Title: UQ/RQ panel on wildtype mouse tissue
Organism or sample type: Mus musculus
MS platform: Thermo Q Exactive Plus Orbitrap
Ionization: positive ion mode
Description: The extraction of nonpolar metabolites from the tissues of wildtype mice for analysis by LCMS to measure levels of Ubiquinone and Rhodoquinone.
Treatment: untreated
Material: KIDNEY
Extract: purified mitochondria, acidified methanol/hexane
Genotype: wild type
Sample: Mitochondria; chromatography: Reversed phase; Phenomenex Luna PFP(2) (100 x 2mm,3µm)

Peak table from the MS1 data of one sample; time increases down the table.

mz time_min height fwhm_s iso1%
904.463 9.74 9.2e4 1 -
841.959 9.74 8.5e4 1 151
850.971 9.74 8.3e4 3 -
801.031 9.74 7.5e4 1 -
887.976 9.74 6.9e4 1 -
781.580 9.74 5.8e4 1 -
884.751 9.74 5.7e4 4 -
812.022 9.74 5.6e4 2 -
952.769 9.74 4.9e4 4 -
867.978 9.74 1.2e5 1 -
870.974 9.74 1.2e5 2 165
843.966 9.74 1.1e5 2 -
861.971 9.74 1.1e5 1 154
855.979 9.74 1.1e5 3 -
863.974 9.74 9.9e4 2 145
780.982 9.74 9.8e4 3 -
848.953 9.74 9.8e4 2 73
827.025 9.74 9.8e4 1 -
919.472 9.74 9.5e4 1 -
789.508 9.74 9.4e4 1 -
897.477 9.74 9.2e4 1 -
807.986 9.74 9.0e4 3 -
882.968 9.74 8.1e4 2 -
895.963 9.74 8.1e4 1 -
784.005 9.74 7.1e4 2 -
888.981 9.74 6.9e4 1 -
891.984 9.74 6.9e4 2 -
785.004 9.74 6.8e4 2 -
839.446 9.74 6.5e4 1 -
839.932 9.74 6.1e4 1 -
920.948 9.74 5.6e4 2 -
916.960 9.74 5.4e4 1 -
810.011 9.74 5.1e4 1 -
923.943 9.74 5.0e4 2 -
731.575 9.74 4.9e4 4 -
606.552 9.74 4.8e4 2 -
947.938 9.74 4.6e4 1 -
613.351 9.74 3.7e4 2 -
697.901 9.74 3.5e4 2 -
805.014 9.74 1.3e5 2 -
